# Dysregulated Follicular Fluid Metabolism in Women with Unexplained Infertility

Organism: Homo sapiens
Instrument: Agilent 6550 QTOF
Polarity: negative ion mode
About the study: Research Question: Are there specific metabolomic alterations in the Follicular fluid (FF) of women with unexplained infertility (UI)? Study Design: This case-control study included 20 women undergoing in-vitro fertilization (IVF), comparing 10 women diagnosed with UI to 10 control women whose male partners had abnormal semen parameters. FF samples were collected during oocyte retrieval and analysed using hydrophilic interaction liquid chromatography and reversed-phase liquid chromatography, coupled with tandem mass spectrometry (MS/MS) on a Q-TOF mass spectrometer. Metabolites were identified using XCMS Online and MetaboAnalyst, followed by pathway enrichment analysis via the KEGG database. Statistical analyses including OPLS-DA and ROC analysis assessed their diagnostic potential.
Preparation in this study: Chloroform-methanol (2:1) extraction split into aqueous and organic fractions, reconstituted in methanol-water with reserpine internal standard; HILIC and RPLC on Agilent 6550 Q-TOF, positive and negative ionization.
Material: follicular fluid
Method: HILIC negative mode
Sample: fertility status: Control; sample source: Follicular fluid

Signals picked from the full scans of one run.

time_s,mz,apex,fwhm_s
667,398.2078,4.7e2,36
667,296.8649,4.5e2,8
667,358.0002,2.9e2,14
667,364.1281,2.7e2,9
668,236.9871,1.1e3,9
668,218.9937,8.2e2,14
668,495.1820,4.6e2,57
670,418.0697,7.1e2,6
670,202.9319,6.0e2,8
670,223.0206,5.6e2,11
670,128.0109,5.6e2,16
670,164.9569,5.6e2,26
670,135.0044,5.0e2,20
670,158.9856,4.8e2,10
670,216.9284,3.4e2,16
670,154.8681,3.0e2,25
671,437.2887,1.1e3,34
671,222.9965,7.1e2,4
671,262.9924,7.1e2,37
671,210.9973,7.0e2,9
671,116.9278,5.9e2,19
672,370.9952,6.9e2,39
672,280.9928,6.7e2,27
672,264.9962,5.8e2,9
672,153.0181,5.1e2,28
672,296.9971,5.0e2,11
672,127.0398,4.6e2,14
673,333.0169,5.5e2,9
673,173.0023,5.3e2,52
673,171.0121,5.2e2,12
673,164.8350,3.4e2,32
674,140.9940,8.2e2,23
674,231.9302,8.1e2,62
674,190.0126,7.7e2,22
674,161.0038,4.7e2,11
674,109.0291,4.5e2,22
674,126.9043,4.2e2,14
674,185.1177,4.0e2,19
677,286.9951,7.7e2,29
677,321.0191,7.2e2,14
